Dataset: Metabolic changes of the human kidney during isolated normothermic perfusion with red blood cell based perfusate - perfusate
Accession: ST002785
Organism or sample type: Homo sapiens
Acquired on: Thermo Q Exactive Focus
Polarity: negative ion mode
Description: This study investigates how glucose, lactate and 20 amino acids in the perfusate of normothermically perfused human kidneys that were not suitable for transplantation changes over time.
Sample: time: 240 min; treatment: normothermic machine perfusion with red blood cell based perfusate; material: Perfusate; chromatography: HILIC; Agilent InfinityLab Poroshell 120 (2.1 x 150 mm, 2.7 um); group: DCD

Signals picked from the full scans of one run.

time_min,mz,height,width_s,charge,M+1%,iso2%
14.03,159.077,2.7e4,7,-,-,-
14.04,76.979,3.3e4,6,-,-,-
14.04,113.024,3.0e4,8,-,-,-
14.06,140.986,4.9e4,5,-,-,-
14.07,78.958,2.5e5,5,-,-,-
14.08,101.061,6.0e4,90,-,-,-
14.10,201.412,2.8e4,29,-,-,-
14.10,196.914,5.4e4,39,-,-,-
14.11,156.895,3.1e4,27,-,-,-
14.11,191.055,3.0e4,43,-,-,-
14.14,76.970,6.1e4,2,-,-,-
14.14,174.908,4.6e4,8,-,-,-
14.15,174.906,4.3e4,2,-,-,-
14.17,105.019,1.0e5,8,-,-,-
14.18,125.900,4.3e4,8,-,-,-
14.19,175.012,2.7e4,8,-,-,-
14.20,175.019,2.2e5,7,-,-,-
14.20,141.062,3.5e4,9,-,-,-
14.21,174.893,1.8e5,2,-,-,-
14.21,118.999,4.2e4,2,-,-,-
14.21,78.958,2.4e5,8,-,-,-
14.23,140.973,2.9e4,3,-,-,-
14.24,78.958,2.0e5,7,-,-,-
14.25,76.970,5.4e4,2,-,-,-
14.27,125.900,4.4e4,5,-,-,-
14.28,84.009,5.4e4,39,-,-,-
14.29,119.070,5.1e4,6,-,-,-
14.29,175.018,2.2e5,7,-,-,-
14.30,76.970,6.3e4,10,-,-,-
14.31,125.900,4.1e4,4,-,-,-
14.31,76.979,2.8e4,6,-,-,-
14.33,96.977,8.0e4,26,-,-,-
14.33,156.893,2.9e4,6,-,-,-
14.34,174.894,2.2e5,5,-,-,-
14.34,119.001,4.7e4,3,-,-,-
14.36,125.900,4.1e4,4,-,-,-
14.36,414.858,3.0e4,13,-,-,-
14.36,174.906,2.9e4,5,-,-,-
14.39,159.077,3.0e4,4,-,-,-
14.39,118.999,4.9e4,5,-,-,-
14.39,175.005,4.0e4,7,-,-,-
14.41,175.018,2.1e5,7,-,-,-
14.41,119.069,5.0e4,9,-,-,-
14.41,141.062,3.1e4,17,-,-,-
14.41,172.088,2.9e4,12,-,-,-
14.42,174.900,5.5e4,5,-,-,-
14.42,174.906,4.6e4,3,-,-,-
14.43,125.900,3.6e4,5,-,-,-
14.44,76.970,5.5e4,4,-,-,-
14.45,78.958,2.2e5,13,-,-,-
14.45,119.070,4.3e4,2,-,-,-
14.46,174.906,3.7e4,2,-,-,-
14.46,156.894,2.9e4,15,-,-,-
14.47,174.895,2.0e5,4,-,-,-
14.47,119.001,4.5e4,5,-,-,-
14.47,175.020,1.8e5,3,-,-,-
14.47,95.980,1.2e5,89,-,-,-
14.48,125.900,3.4e4,2,-,-,-
14.50,175.018,2.1e5,2,-,-,-
14.50,125.900,3.5e4,6,-,-,-
14.51,76.970,6.0e4,5,-,-,-
14.52,175.006,4.3e4,7,-,-,-
14.53,78.959,2.1e5,15,-,-,-
14.55,78.958,2.0e5,4,-,-,-
14.55,125.900,4.4e4,3,-,-,-
14.56,175.020,1.8e5,1,-,-,-
14.56,119.070,4.2e4,1,-,-,-
14.56,76.979,2.8e4,2,-,-,-
14.59,113.024,2.9e4,31,-,-,-
14.59,76.970,6.1e4,3,-,-,-
14.61,175.020,1.5e5,1,-,-,-
14.62,76.970,5.2e4,2,-,-,-
14.62,174.893,1.7e5,6,-,-,-
14.62,307.876,2.8e4,2,-,-,-
14.63,140.986,6.2e4,42,-,-,-
14.64,78.958,2.1e5,6,-,-,-
14.64,175.005,3.7e4,3,-,-,-
14.65,175.018,2.1e5,5,-,-,-
14.65,76.970,5.2e4,4,-,-,-
14.66,151.026,2.8e4,8,-,-,-
14.67,174.900,6.1e4,18,-,-,-
14.67,276.886,4.8e4,55,-,-,-
14.69,175.020,1.8e5,4,-,-,-
14.69,125.900,3.9e4,3,-,-,-
14.71,96.977,7.2e4,3,-,-,-
14.72,78.958,1.9e5,11,-,-,-
14.72,84.009,5.0e4,19,-,-,-
14.74,175.019,1.9e5,3,-,-,-
14.75,92.034,2.0e5,45,-,-,-
14.75,125.900,3.7e4,5,-,-,-
14.77,156.893,3.1e4,18,-,-,-
14.80,224.096,6.0e4,416,-,-,-
14.80,125.900,3.7e4,10,-,-,-
14.81,98.967,4.8e4,50,-,-,-
14.82,175.018,2.1e5,11,-,-,-
14.82,174.898,7.3e4,2,-,-,-
14.82,119.069,5.3e4,14,-,-,-
14.83,174.899,6.1e4,2,-,-,-
14.84,174.895,2.0e5,10,-,-,-
14.84,118.999,4.7e4,6,-,-,-
14.84,113.024,2.8e4,18,-,-,-
14.84,76.979,2.8e4,18,-,-,-
14.84,174.907,3.8e4,11,-,-,-
14.86,140.986,7.1e4,11,-,-,-
14.86,185.118,3.0e4,38,-,-,-
14.86,76.970,6.1e4,6,-,-,-
14.90,119.001,5.5e4,9,-,-,-
14.93,207.139,2.8e4,9,-,-,-
14.94,90.028,5.1e4,110,-,-,-
14.95,156.894,2.8e4,16,-,-,-
14.96,78.958,2.1e5,21,-,-,-
14.97,78.958,1.1e5,1,-,-,-
14.98,175.020,1.8e5,6,-,-,-
14.99,174.899,5.4e4,10,-,-,-
14.99,101.061,5.1e4,40,-,-,-
14.99,175.006,4.2e4,8,-,-,-
14.99,125.900,3.2e4,4,-,-,-
15.00,196.903,2.8e4,14,-,-,-
15.00,76.970,6.5e4,2,-,-,-
15.01,174.895,2.0e5,18,-,-,-
15.01,140.986,6.5e4,14,-,-,-
15.02,125.900,3.3e4,2,-,-,-
15.02,113.024,3.1e4,6,-,-,-
15.03,228.008,2.9e4,3,-,-,-
15.05,78.958,1.8e5,3,-,-,-
15.05,119.070,5.4e4,5,-,-,-
15.08,96.977,8.0e4,37,-,-,-
15.08,76.970,5.8e4,9,-,-,-
15.08,358.906,4.6e4,228,-,-,-
15.09,156.893,3.0e4,29,-,-,-
15.12,174.893,1.6e5,2,-,-,-
15.14,175.006,3.5e4,25,-,-,-
15.15,159.078,2.9e4,3,-,-,-
15.15,125.900,3.3e4,12,-,-,-
15.18,175.016,1.4e5,4,-,-,-
15.20,78.958,2.0e5,14,-,-,-
15.20,196.903,2.8e4,4,-,-,-
15.21,274.916,2.8e4,3,-,-,-
15.21,179.056,2.8e4,14,-,-,-
15.24,175.021,7.9e4,2,-,-,-
15.24,196.903,2.9e4,6,-,-,-
15.25,174.907,3.8e4,23,-,-,-
15.25,125.900,3.4e4,4,-,-,-
15.25,175.019,1.9e5,15,-,-,-
15.25,174.892,1.5e5,5,-,-,-
15.25,174.900,4.6e4,15,-,-,-
15.25,188.058,3.1e4,5,-,-,-
15.27,78.958,1.9e5,12,-,-,-
15.27,272.888,1.4e5,290,-,-,-
15.27,174.893,1.6e5,6,-,-,-
15.28,175.023,2.9e4,6,-,-,-
15.33,76.970,6.3e4,11,-,-,-
15.36,125.900,4.2e4,15,-,-,-
15.36,196.903,3.1e4,5,-,-,-
15.37,393.877,3.2e4,10,-,-,-
15.38,78.958,1.8e5,8,-,-,-
15.39,105.019,1.4e5,81,-,-,-
15.42,174.900,5.9e4,10,-,-,-
15.42,174.893,1.7e5,2,-,-,-
15.42,175.022,3.6e4,9,-,-,-
15.43,96.977,7.7e4,6,-,-,-
15.43,196.903,3.9e4,5,-,-,-
15.45,174.895,1.8e5,15,-,-,-
15.46,78.958,1.7e5,7,-,-,-
15.48,78.958,1.7e5,9,-,-,-
15.48,168.988,2.8e4,17,-,-,-
15.51,76.979,2.8e4,3,-,-,-
15.52,76.970,6.4e4,4,-,-,-
15.56,174.909,3.3e4,4,-,-,-
15.57,76.970,5.5e4,3,-,-,-
15.58,125.900,3.5e4,11,-,-,-
15.59,105.019,1.2e5,7,-,-,-
15.59,76.979,2.9e4,7,-,-,-
15.60,76.970,6.4e4,2,-,-,-
15.61,175.017,1.8e5,15,-,-,-
15.61,174.893,1.6e5,11,-,-,-
15.61,119.069,5.5e4,12,-,-,-
15.61,151.026,2.8e4,13,-,-,-
15.62,78.958,1.6e5,6,-,-,-
15.65,156.895,2.9e4,43,-,-,-
15.67,196.903,3.4e4,6,-,-,-
15.69,125.900,3.3e4,3,-,-,-
15.70,78.959,1.0e5,1,-,-,-
15.71,159.078,3.1e4,8,-,-,-
15.72,175.016,1.1e5,2,-,-,-
15.74,76.970,6.2e4,9,-,-,-
15.75,78.958,1.8e5,9,-,-,-
15.75,174.899,5.0e4,10,-,-,-
15.76,174.907,3.2e4,4,-,-,-
15.78,105.019,1.2e5,18,-,-,-
15.79,88.040,1.0e5,232,-,-,-
15.81,174.893,1.6e5,1,-,-,-
15.82,125.900,3.9e4,8,-,-,-
15.82,228.009,2.9e4,2,-,-,-
15.83,78.958,1.6e5,11,-,-,-
15.84,76.970,6.5e4,5,-,-,-
15.86,174.893,1.5e5,5,-,-,-
15.86,88.988,1.4e5,220,-,-,-
15.87,175.005,4.0e4,5,-,-,-
15.88,76.970,6.3e4,5,-,-,-
15.92,175.020,1.6e5,8,-,-,-
15.93,125.900,3.6e4,5,-,-,-
15.95,78.958,1.8e5,15,-,-,-
15.95,78.958,8.8e4,2,-,-,-
15.95,151.040,4.0e4,104,-,-,-
15.97,131.082,2.1e5,28,-,-,-
15.98,173.104,2.1e5,24,1,11,-
15.98,174.893,1.6e5,4,-,-,-
15.98,76.970,5.9e4,3,-,-,-
15.99,228.009,2.8e4,4,-,-,-
15.99,183.130,1.7e5,21,-,-,-
15.99,185.140,8.2e4,21,-,-,-
16.00,151.026,2.9e4,26,-,-,-
16.00,174.907,2.9e4,18,-,-,-
16.03,125.900,3.3e4,6,-,-,-
16.03,175.006,3.1e4,3,-,-,-
16.03,156.895,3.0e4,12,-,-,-
16.05,140.121,6.1e4,22,-,-,-
16.09,76.970,6.7e4,11,-,-,-
16.11,125.900,3.2e4,2,-,-,-
16.12,78.958,1.6e5,7,-,-,-
16.12,136.991,6.1e4,175,-,-,-
16.13,125.900,3.2e4,5,-,-,-
16.13,119.069,5.4e4,6,-,-,-
16.14,174.893,1.5e5,5,-,-,-
16.16,78.958,1.5e5,9,-,-,-
16.17,175.019,1.5e5,3,-,-,-
16.17,111.009,6.7e4,191,-,-,-
16.20,159.077,2.8e4,3,-,-,-
16.20,78.958,1.5e5,11,-,-,-
16.20,119.001,5.3e4,9,-,-,-
16.21,228.009,3.0e4,15,-,-,-
16.22,80.975,1.2e5,152,-,-,-
16.22,174.893,1.4e5,2,-,-,-
16.25,76.970,6.8e4,5,-,-,-
16.26,113.024,3.2e4,149,-,-,-
16.27,125.900,2.7e4,5,-,-,-
16.28,76.970,6.5e4,6,-,-,-
16.30,124.040,6.8e4,299,-,-,-
16.30,175.018,1.5e5,7,-,-,-
16.30,140.986,9.0e4,110,-,-,-
16.31,78.958,1.7e5,10,-,-,-
16.31,174.893,1.4e5,3,-,-,-
16.33,174.897,8.6e4,4,-,-,-
16.33,119.069,5.0e4,7,-,-,-
16.33,188.059,3.4e4,3,-,-,-
16.34,125.900,3.1e4,8,-,-,-
16.34,121.039,1.8e5,479,-,-,-
16.35,174.894,1.5e5,2,-,-,-
16.35,118.999,5.4e4,9,-,-,-
16.37,119.001,5.0e4,3,-,-,-
16.38,175.019,1.6e5,6,-,-,-
16.39,115.040,1.4e5,274,-,-,-
16.39,174.893,1.4e5,3,-,-,-
16.40,174.906,3.3e4,8,-,-,-
16.40,228.009,2.9e4,3,-,-,-
16.42,175.017,1.3e5,3,-,-,-
16.43,76.970,6.8e4,17,-,-,-
16.45,174.899,4.5e4,15,-,-,-
16.45,125.900,2.8e4,5,-,-,-
16.45,117.056,3.8e4,118,-,-,-
16.46,78.958,1.6e5,12,-,-,-
16.49,125.900,3.3e4,4,-,-,-
16.51,175.020,1.1e5,3,-,-,-
16.51,119.071,3.5e4,3,-,-,-
16.51,175.005,3.6e4,25,-,-,-
16.51,159.077,2.8e4,5,-,-,-
16.52,119.001,5.0e4,3,-,-,-
16.53,174.898,4.4e4,4,-,-,-
16.54,78.958,1.6e5,9,-,-,-
16.54,202.062,2.8e4,50,-,-,-
16.55,125.900,3.8e4,4,-,-,-
16.56,174.899,4.7e4,5,-,-,-
16.58,119.069,5.0e4,5,-,-,-
16.59,445.034,3.0e4,18,-,-,-
16.60,175.020,1.0e5,3,-,-,-
16.60,119.000,5.1e4,13,-,-,-
16.61,174.894,1.5e5,11,-,-,-
16.61,78.958,1.5e5,7,-,-,-
16.62,119.070,4.7e4,3,-,-,-
16.64,125.900,3.6e4,5,-,-,-
16.66,156.893,3.0e4,2,-,-,-
16.68,78.958,1.5e5,11,-,-,-
16.69,174.893,1.5e5,3,-,-,-
16.71,174.896,1.2e5,2,-,-,-
16.71,119.071,4.4e4,2,-,-,-
16.72,125.900,3.4e4,4,-,-,-
16.72,174.907,3.1e4,26,-,-,-
16.74,76.970,7.1e4,3,-,-,-
16.75,78.958,1.6e5,12,-,-,-
16.75,174.894,1.5e5,5,-,-,-
16.75,119.000,5.1e4,4,-,-,-
16.80,76.970,6.4e4,5,-,-,-
16.81,175.018,1.5e5,2,-,-,-
16.81,174.892,1.1e5,2,-,-,-
16.83,174.895,1.5e5,2,-,-,-
16.83,175.020,1.2e5,3,-,-,-
16.83,119.001,5.0e4,3,-,-,-
16.84,228.009,2.9e4,4,-,-,-
16.85,119.069,5.4e4,8,-,-,-
16.85,125.900,3.9e4,8,-,-,-
16.86,78.958,1.7e5,5,-,-,-
16.87,125.900,2.9e4,3,-,-,-
16.89,185.118,2.8e4,27,-,-,-
16.90,174.893,1.3e5,5,-,-,-
16.90,118.999,4.7e4,7,-,-,-
16.94,76.970,7.1e4,8,-,-,-
16.98,78.958,1.7e5,6,-,-,-
16.98,125.900,3.2e4,7,-,-,-
17.00,174.895,1.4e5,12,-,-,-
17.00,119.000,5.2e4,9,-,-,-
17.01,174.892,6.2e4,6,-,-,-
17.01,125.900,3.2e4,16,-,-,-
17.03,76.970,6.5e4,8,-,-,-
17.04,119.070,5.0e4,6,-,-,-
17.07,78.958,1.4e5,8,-,-,-
17.10,175.016,9.3e4,1,-,-,-
17.10,236.971,3.8e4,190,-,-,-
17.10,221.066,4.3e4,13,-,-,-
17.13,394.883,2.8e4,3,-,-,-
17.14,175.006,2.8e4,24,-,-,-
17.15,76.970,6.4e4,4,-,-,-
17.15,120.035,1.6e5,393,-,-,-
17.15,78.958,1.3e5,4,-,-,-
17.15,342.947,4.0e4,161,-,-,-
17.16,157.087,8.8e4,433,-,-,-
17.17,174.893,1.1e5,3,-,-,-
17.17,130.060,2.9e4,5,-,-,-
17.19,119.070,5.5e4,7,-,-,-
17.20,76.970,6.3e4,4,-,-,-
17.22,174.894,1.4e5,5,-,-,-
17.22,119.000,4.9e4,6,-,-,-
17.23,78.958,1.5e5,10,-,-,-
17.26,174.899,4.7e4,13,-,-,-
17.26,76.970,6.4e4,7,-,-,-
17.31,228.009,2.9e4,9,-,-,-
17.32,175.016,1.1e5,5,-,-,-
17.32,78.958,1.5e5,7,-,-,-
17.33,174.893,1.3e5,2,-,-,-
17.33,136.991,7.0e4,70,-,-,-
17.33,118.999,4.7e4,2,-,-,-
17.33,159.077,2.8e4,8,-,-,-
17.35,256.871,7.4e4,314,-,-,-
17.36,174.895,1.4e5,6,-,-,-
17.36,119.000,5.4e4,5,-,-,-
17.37,78.958,1.4e5,4,-,-,-
17.39,76.970,6.1e4,2,-,-,-
17.41,125.900,3.0e4,10,-,-,-
17.42,156.894,2.8e4,9,-,-,-
17.43,76.970,6.3e4,2,-,-,-
17.45,175.019,1.4e5,9,-,-,-
17.45,119.069,5.5e4,13,-,-,-
17.45,452.843,2.9e4,79,-,-,-
17.46,78.958,1.5e5,8,-,-,-
17.47,119.001,5.0e4,7,-,-,-
17.47,125.900,3.3e4,4,-,-,-
17.49,118.999,4.4e4,7,-,-,-
17.50,140.986,1.0e5,40,-,-,-
17.51,175.020,1.1e5,3,-,-,-
17.51,119.071,4.1e4,4,-,-,-
17.52,136.991,5.7e4,5,-,-,-
17.56,125.900,3.2e4,2,-,-,-
17.57,78.958,1.5e5,11,-,-,-
17.57,76.970,6.7e4,7,-,-,-
17.58,387.997,3.2e4,20,-,-,-
17.58,174.893,1.2e5,5,-,-,-
17.60,90.028,6.3e4,239,-,-,-
17.61,175.020,1.2e5,4,-,-,-
17.61,119.070,4.7e4,4,-,-,-
17.62,95.980,1.5e5,180,-,-,-
17.63,119.000,5.2e4,7,-,-,-
17.64,174.894,1.4e5,5,-,-,-
17.64,159.077,2.8e4,9,-,-,-
17.65,125.900,3.0e4,3,-,-,-
17.66,78.958,1.4e5,19,-,-,-
17.66,76.970,6.8e4,8,-,-,-
17.69,174.897,1.1e5,4,-,-,-
17.69,175.020,1.0e5,2,-,-,-
17.69,119.001,4.6e4,3,-,-,-
17.71,228.004,9.4e4,306,-,-,-
17.73,276.887,5.5e4,185,-,-,-
17.73,125.900,3.3e4,3,-,-,-
17.75,434.833,4.3e4,97,-,-,-
17.76,174.895,1.3e5,2,-,-,-
17.76,76.970,6.2e4,4,-,-,-
17.77,78.959,1.0e5,10,-,-,-
17.77,175.021,8.5e4,2,-,-,-
17.77,119.071,3.2e4,2,-,-,-
17.78,125.900,2.8e4,4,-,-,-
17.80,175.018,1.4e5,3,-,-,-
17.81,119.069,5.5e4,8,-,-,-
17.83,175.020,1.0e5,2,-,-,-
17.83,76.970,6.9e4,3,-,-,-
17.83,78.959,1.3e5,4,-,-,-
17.83,125.900,3.3e4,3,-,-,-
17.84,228.009,2.8e4,9,-,-,-
17.85,143.071,7.4e4,401,-,-,-
17.87,125.900,3.0e4,2,-,-,-
17.87,174.893,1.2e5,2,-,-,-
17.87,96.977,1.0e5,166,-,-,-
